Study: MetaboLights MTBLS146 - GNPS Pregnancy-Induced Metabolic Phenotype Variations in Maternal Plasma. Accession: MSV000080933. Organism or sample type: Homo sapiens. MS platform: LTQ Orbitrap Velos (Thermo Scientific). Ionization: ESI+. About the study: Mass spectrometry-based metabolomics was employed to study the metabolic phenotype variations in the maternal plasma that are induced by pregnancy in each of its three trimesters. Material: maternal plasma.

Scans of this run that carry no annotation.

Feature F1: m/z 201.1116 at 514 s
	111.075[28]
	129.056[95]
	147.053[7]
	155.032[24]
	169.018[7]
	170.993[9]
	183.051[100]

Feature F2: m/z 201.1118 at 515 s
	111.080[27]
	129.074[97]
	147.040[7]
	155.033[24]
	168.987[7]
	170.977[8]
	183.068[100]

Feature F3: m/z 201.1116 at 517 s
	111.106[32]
	129.094[94]
	147.065[8]
	155.024[20]
	169.037[7]
	170.982[6]
	173.076[4]
	183.106[100]

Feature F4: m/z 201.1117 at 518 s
	111.079[29]
	129.071[93]
	147.033[6]
	155.039[17]
	169.025[6]
	170.999[7]
	183.073[100]

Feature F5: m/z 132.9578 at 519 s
	86.084[24]
	87.051[25]
	87.988[10]
	88.980[100]
	90.035[10]
	101.035[71]
	105.056[14]
	115.016[9]

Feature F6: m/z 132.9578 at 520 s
	86.101[29]
	87.114[29]
	88.035[11]
	88.979[100]
	90.062[10]
	97.061[5]
	101.042[74]
	105.076[18]

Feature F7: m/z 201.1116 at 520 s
	101.136[4]
	111.091[29]
	129.077[92]
	147.159[6]
	155.073[15]
	169.044[7]
	171.084[6]
	183.089[100]

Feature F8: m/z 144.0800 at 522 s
	88.005[5]
	100.134[8]
	101.103[17]
	117.136[61]
	126.128[33]
	127.123[100]

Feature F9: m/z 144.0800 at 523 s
	72.103[5]
	85.098[18]
	98.133[100]
	100.025[6]
	102.081[5]
	103.064[4]
	114.956[5]
	117.071[95]

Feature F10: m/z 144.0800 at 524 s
	99.051[47]
	111.103[8]
	118.144[15]
	126.169[20]
	127.094[100]
	128.060[8]

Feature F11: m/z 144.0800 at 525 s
	115.068[9]
	117.144[47]
	126.157[5]
	127.157[100]

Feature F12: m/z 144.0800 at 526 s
	85.115[5]
	99.134[44]
	111.111[8]
	127.056[100]

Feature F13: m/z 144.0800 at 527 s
	84.208[17]
	98.174[14]
	99.145[26]
	100.228[9]
	101.367[7]
	112.184[16]
	117.194[55]
	118.357[9]
	126.175[15]
	127.140[100]

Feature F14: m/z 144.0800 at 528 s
	99.126[24]
	114.973[5]
	127.117[100]
	128.924[6]

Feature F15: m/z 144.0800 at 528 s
	99.080[59]
	109.090[8]
	127.160[100]

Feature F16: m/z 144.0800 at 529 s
	99.095[25]
	112.130[33]
	116.141[8]
	126.170[15]
	127.056[100]

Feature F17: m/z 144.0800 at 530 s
	85.068[11]
	99.115[30]
	102.045[7]
	117.130[36]
	118.135[7]
	127.104[100]

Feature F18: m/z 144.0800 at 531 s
	98.128[37]
	99.126[32]
	112.138[29]
	117.055[24]
	126.997[100]

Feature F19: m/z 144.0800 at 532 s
	84.117[10]
	99.085[46]
	101.131[7]
	116.060[11]
	126.170[7]
	127.064[100]

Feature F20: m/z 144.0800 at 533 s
	98.128[21]
	99.096[29]
	101.078[6]
	102.124[5]
	112.108[29]
	126.054[10]
	127.064[100]

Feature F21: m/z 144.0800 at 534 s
	84.100[7]
	88.126[5]
	98.068[17]
	111.114[7]
	116.138[12]
	125.976[9]
	127.096[100]
	128.140[6]

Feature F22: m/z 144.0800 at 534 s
	112.144[38]
	126.105[15]
	127.047[100]

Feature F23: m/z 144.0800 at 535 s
	98.113[13]
	112.096[24]
	116.154[8]
	126.133[9]
	127.088[100]

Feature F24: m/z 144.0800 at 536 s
	99.023[29]
	112.070[31]
	115.054[5]
	117.143[13]
	126.049[17]
	127.039[100]

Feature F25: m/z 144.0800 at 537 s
	84.116[10]
	99.105[29]
	112.075[26]
	116.159[7]
	117.097[5]
	126.053[8]
	127.057[100]

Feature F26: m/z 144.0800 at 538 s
	99.131[26]
	101.135[9]
	102.085[4]
	111.105[7]
	112.092[57]
	126.083[16]
	127.023[100]

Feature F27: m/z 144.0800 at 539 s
	98.135[21]
	99.082[32]
	101.050[6]
	112.150[26]
	116.145[9]
	126.087[9]
	127.069[100]

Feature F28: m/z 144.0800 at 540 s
	84.082[9]
	85.094[6]
	98.075[18]
	99.097[40]
	112.100[34]
	113.101[4]
	116.096[7]
	126.097[15]
	127.061[100]

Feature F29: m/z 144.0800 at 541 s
	98.123[18]
	99.045[28]
	112.151[25]
	126.094[11]
	127.049[100]

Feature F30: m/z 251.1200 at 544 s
	191.040[6]
	205.009[10]
	207.050[5]
	209.035[5]
	219.045[22]
	223.071[100]
	233.099[12]

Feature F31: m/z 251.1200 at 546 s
	191.054[4]
	205.026[10]
	207.049[6]
	209.022[6]
	218.988[23]
	223.001[100]
	233.141[10]

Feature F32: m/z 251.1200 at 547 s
	190.959[5]
	204.974[12]
	219.008[22]
	222.963[100]
	233.076[15]

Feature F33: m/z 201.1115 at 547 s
	111.084[26]
	129.063[84]
	147.080[6]
	155.129[5]
	169.036[8]
	173.162[7]
	183.079[100]

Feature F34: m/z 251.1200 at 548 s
	190.995[5]
	205.045[10]
	207.071[5]
	209.062[4]
	219.008[19]
	223.039[100]
	233.125[11]

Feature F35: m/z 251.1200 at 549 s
	204.943[7]
	206.968[6]
	208.991[4]
	218.936[21]
	223.005[100]
	233.160[12]

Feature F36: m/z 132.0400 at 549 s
	86.108[72]
	87.057[8]
	88.005[10]
	89.008[100]
	90.096[5]
	99.995[6]
	105.122[5]

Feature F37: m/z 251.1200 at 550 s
	191.020[5]
	205.029[10]
	207.111[5]
	209.046[4]
	218.993[25]
	222.994[100]
	233.139[16]

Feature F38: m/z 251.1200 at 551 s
	191.105[6]
	204.978[11]
	207.134[6]
	219.005[21]
	222.989[100]
	233.094[13]

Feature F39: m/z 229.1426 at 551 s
	111.103[9]
	129.086[39]
	147.075[45]
	193.111[11]
	197.000[15]
	211.127[100]

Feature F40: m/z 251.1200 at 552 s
	190.961[5]
	205.015[9]
	207.044[5]
	219.002[23]
	223.007[100]
	233.084[14]

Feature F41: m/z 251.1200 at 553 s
	191.017[5]
	205.000[12]
	207.066[5]
	209.059[4]
	218.992[20]
	223.027[100]
	233.085[12]

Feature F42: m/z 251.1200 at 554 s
	191.076[5]
	205.015[12]
	207.067[4]
	218.963[17]
	223.037[100]
	233.106[10]

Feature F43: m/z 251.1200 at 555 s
	147.156[4]
	191.001[5]
	205.002[12]
	208.938[4]
	219.015[19]
	222.991[100]
	233.105[11]

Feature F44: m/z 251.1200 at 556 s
	191.091[5]
	205.016[12]
	207.046[5]
	218.972[18]
	223.031[100]
	233.189[10]

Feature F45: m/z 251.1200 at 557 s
	147.037[4]
	191.062[5]
	204.986[10]
	206.984[7]
	209.063[4]
	219.007[20]
	222.995[100]
	233.093[9]

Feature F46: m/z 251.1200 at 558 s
	191.043[5]
	205.019[10]
	207.081[4]
	209.026[4]
	219.026[15]
	223.040[100]
	233.168[10]

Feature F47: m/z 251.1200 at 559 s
	205.039[10]
	207.046[6]
	208.988[4]
	219.037[17]
	223.072[100]
	233.192[11]

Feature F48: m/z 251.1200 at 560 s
	190.987[5]
	205.010[10]
	207.078[7]
	218.994[18]
	223.021[100]
	233.138[11]

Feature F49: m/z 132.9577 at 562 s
	87.076[13]
	88.043[6]
	88.983[100]
	90.039[4]
	101.014[59]
	105.114[20]
	115.104[4]

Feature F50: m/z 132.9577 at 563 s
	86.105[14]
	87.042[14]
	88.038[9]
	88.977[100]
	90.067[4]
	101.013[57]
	105.044[18]
	115.134[5]

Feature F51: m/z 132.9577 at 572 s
	87.056[19]
	88.040[6]
	88.943[100]
	90.032[5]
	100.986[69]
	105.047[21]
	115.120[5]

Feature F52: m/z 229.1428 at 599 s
	111.151[8]
	129.102[35]
	147.153[39]
	183.143[4]
	193.133[11]
	197.112[7]
	201.070[4]
	211.141[100]

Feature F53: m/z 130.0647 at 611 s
	74.060[35]
	84.073[100]
	86.111[13]
	87.010[27]
	88.108[12]
	99.081[9]
	101.018[5]
	102.114[32]
	103.085[8]
	112.128[23]

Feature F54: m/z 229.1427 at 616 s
	111.134[8]
	129.101[42]
	141.036[4]
	147.076[48]
	193.200[12]
	197.161[9]
	211.122[100]

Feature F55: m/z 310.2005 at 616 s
	91.117[5]
	93.125[16]
	131.120[11]
	149.131[38]
	157.081[8]
	167.137[10]
	251.188[100]

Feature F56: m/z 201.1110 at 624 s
	101.099[4]
	111.094[31]
	129.066[80]
	145.182[5]
	147.024[6]
	159.121[5]
	169.060[7]
	173.158[6]
	183.124[100]

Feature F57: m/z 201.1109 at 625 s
	111.038[28]
	129.028[77]
	145.179[4]
	146.975[8]
	157.046[4]
	159.127[5]
	169.124[6]
	173.141[11]
	183.082[100]

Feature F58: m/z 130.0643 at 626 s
	74.101[5]
	84.072[100]
	85.110[9]
	86.070[11]
	87.080[18]
	99.080[7]
	102.085[25]
	103.058[4]
	112.048[12]
	113.116[7]

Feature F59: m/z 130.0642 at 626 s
	84.084[100]
	85.085[5]
	86.116[8]
	87.089[23]
	88.110[6]
	98.100[8]
	112.080[17]

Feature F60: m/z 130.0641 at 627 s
	84.082[100]
	86.085[15]
	86.987[18]
	91.121[4]
	99.138[8]
	102.130[25]

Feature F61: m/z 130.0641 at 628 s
	84.106[100]
	86.090[21]
	87.047[20]
	98.063[5]
	101.085[5]
	112.139[34]
	113.150[9]

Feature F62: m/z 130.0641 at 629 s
	74.026[11]
	84.054[100]
	85.059[13]
	86.105[8]
	86.992[27]
	88.040[12]
	99.126[8]
	101.107[7]
	112.084[15]
	113.084[15]

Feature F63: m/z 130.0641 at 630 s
	84.080[100]
	85.121[8]
	86.066[12]
	87.005[26]
	98.044[6]
	102.122[31]
	112.099[18]
	113.084[12]

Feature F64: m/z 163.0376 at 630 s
	121.120[4]
	131.112[14]
	133.113[100]
	134.108[10]
	135.111[21]
	145.159[5]
	149.101[8]

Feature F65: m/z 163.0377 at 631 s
	107.084[14]
	131.005[9]
	133.021[100]
	134.039[8]
	135.047[19]
	145.108[5]
	149.037[8]

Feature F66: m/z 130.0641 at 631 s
	74.077[8]
	84.081[100]
	86.115[8]
	86.994[21]
	91.092[5]
	99.120[5]
	102.090[30]
	103.033[6]
	112.057[15]

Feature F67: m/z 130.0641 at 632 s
	72.106[7]
	86.057[34]
	86.975[84]
	99.102[20]
	100.122[13]
	101.090[7]
	102.107[100]
	103.128[14]
	112.123[57]
	113.142[27]

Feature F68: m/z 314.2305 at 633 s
	135.156[10]
	153.151[23]
	171.170[4]
	255.218[100]

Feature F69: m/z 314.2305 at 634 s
	135.127[10]
	153.132[23]
	255.219[100]

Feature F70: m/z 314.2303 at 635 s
	135.169[10]
	153.151[20]
	255.233[100]

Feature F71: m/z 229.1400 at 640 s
	111.130[6]
	129.050[38]
	147.016[40]
	193.122[8]
	197.096[6]
	201.035[6]
	211.113[100]

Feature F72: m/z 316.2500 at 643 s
	155.154[19]
	256.222[10]
	257.232[100]
	298.226[6]

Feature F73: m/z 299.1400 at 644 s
	226.152[8]
	239.171[14]
	240.185[17]
	254.186[18]
	255.194[11]
	257.198[13]
	271.212[100]
	281.226[8]
	282.194[17]
	284.165[28]

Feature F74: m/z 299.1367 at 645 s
	226.118[8]
	239.175[16]
	240.164[19]
	254.193[18]
	255.208[14]
	257.222[14]
	271.220[100]
	272.209[11]
	282.201[18]
	284.183[27]

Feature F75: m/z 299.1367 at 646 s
	226.149[10]
	239.186[16]
	240.168[20]
	254.207[15]
	255.197[15]
	257.205[17]
	271.230[100]
	281.228[10]
	282.210[14]
	284.202[27]

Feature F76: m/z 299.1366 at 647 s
	226.198[12]
	239.166[16]
	240.204[21]
	254.204[15]
	255.225[15]
	257.202[18]
	271.233[100]
	272.201[12]
	282.240[16]
	284.208[27]

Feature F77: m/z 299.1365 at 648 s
	226.135[13]
	239.161[18]
	240.164[22]
	254.170[15]
	255.190[18]
	257.173[16]
	271.220[100]
	281.256[11]
	282.225[16]
	284.198[28]

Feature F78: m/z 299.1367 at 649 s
	226.181[14]
	239.203[17]
	240.238[21]
	254.243[15]
	255.270[15]
	257.255[18]
	271.281[100]
	281.274[12]
	282.253[17]
	284.256[29]

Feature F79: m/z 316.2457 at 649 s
	155.145[23]
	256.238[10]
	257.223[100]
	271.146[4]
	288.172[6]
	298.220[11]

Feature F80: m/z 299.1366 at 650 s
	226.146[12]
	239.172[20]
	240.179[23]
	254.196[17]
	255.229[17]
	257.187[17]
	271.203[100]
	281.228[13]
	282.218[18]
	284.169[27]

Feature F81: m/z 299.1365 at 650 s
	226.185[14]
	239.199[19]
	240.182[21]
	254.221[15]
	255.231[17]
	257.198[19]
	271.251[100]
	281.269[12]
	282.219[15]
	284.221[28]

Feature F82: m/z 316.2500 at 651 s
	155.174[19]
	255.269[4]
	256.249[10]
	257.271[100]
	288.197[7]
	297.275[5]
	298.247[13]

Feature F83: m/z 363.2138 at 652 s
	121.069[12]
	249.200[9]
	267.253[32]
	269.221[16]
	281.237[17]
	291.267[19]
	297.239[24]
	309.267[67]
	327.262[100]
	345.259[59]

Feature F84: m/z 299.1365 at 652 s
	226.109[12]
	239.163[17]
	240.159[21]
	254.174[15]
	255.194[19]
	257.198[17]
	271.205[100]
	281.221[12]
	282.172[18]
	284.186[29]

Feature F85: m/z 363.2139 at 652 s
	121.094[14]
	251.174[10]
	267.262[31]
	269.249[17]
	281.262[15]
	291.277[18]
	297.247[24]
	309.284[67]
	327.282[100]
	345.305[64]

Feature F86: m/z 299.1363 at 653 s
	226.150[14]
	239.183[17]
	240.171[22]
	254.178[15]
	255.224[17]
	257.168[16]
	271.211[100]
	281.230[13]
	282.195[16]
	284.166[28]

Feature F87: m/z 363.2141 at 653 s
	121.161[13]
	249.281[10]
	267.282[33]
	269.303[16]
	281.305[18]
	291.299[18]
	297.347[23]
	309.324[66]
	327.355[100]
	345.359[62]

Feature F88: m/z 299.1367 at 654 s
	226.165[11]
	239.178[18]
	240.200[20]
	254.211[15]
	255.230[17]
	257.209[18]
	271.242[100]
	281.273[11]
	282.208[17]
	284.216[26]

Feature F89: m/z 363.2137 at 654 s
	121.101[13]
	249.233[9]
	267.258[28]
	269.244[16]
	281.263[18]
	291.264[17]
	297.274[22]
	309.261[60]
	327.285[100]
	345.304[60]

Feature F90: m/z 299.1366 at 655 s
	226.198[12]
	239.205[16]
	240.210[18]
	254.241[17]
	255.257[15]
	257.219[17]
	271.258[100]
	281.288[14]
	282.245[18]
	284.254[25]

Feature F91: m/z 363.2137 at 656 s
	121.132[12]
	267.260[31]
	269.273[19]
	281.297[16]
	291.291[19]
	297.318[23]
	309.324[61]
	327.308[100]
	345.336[65]
	363.218[18]

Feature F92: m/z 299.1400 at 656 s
	226.128[14]
	239.157[19]
	240.140[21]
	254.223[18]
	255.211[16]
	257.195[16]
	271.203[100]
	281.244[16]
	282.184[16]
	284.181[24]

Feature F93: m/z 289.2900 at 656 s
	88.089[28]
	106.108[100]
	107.068[9]
	270.304[18]
	271.318[7]

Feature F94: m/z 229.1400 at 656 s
	111.130[6]
	129.052[33]
	141.173[5]
	147.083[41]
	193.052[11]
	197.161[8]
	198.857[6]
	201.181[8]
	211.124[100]
	212.136[6]

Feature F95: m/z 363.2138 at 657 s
	121.085[13]
	251.227[9]
	267.242[32]
	269.259[16]
	281.249[18]
	291.281[17]
	297.272[23]
	309.295[61]
	327.279[100]
	345.294[60]

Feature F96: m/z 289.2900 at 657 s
	88.105[27]
	106.097[100]
	107.085[10]
	270.323[17]
	271.314[10]

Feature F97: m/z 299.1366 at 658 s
	226.189[13]
	239.195[17]
	240.209[21]
	254.215[16]
	255.235[18]
	257.222[16]
	271.233[100]
	281.288[17]
	282.236[20]
	284.213[27]

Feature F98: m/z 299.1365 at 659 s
	226.208[12]
	239.220[17]
	240.224[21]
	254.243[16]
	255.255[15]
	257.269[15]
	271.260[100]
	281.288[18]
	282.250[17]
	284.255[25]

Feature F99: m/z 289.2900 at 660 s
	88.120[44]
	102.137[23]
	106.143[100]
	107.126[12]

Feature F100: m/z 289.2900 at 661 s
	85.106[21]
	89.117[45]
	103.094[14]
	107.107[100]
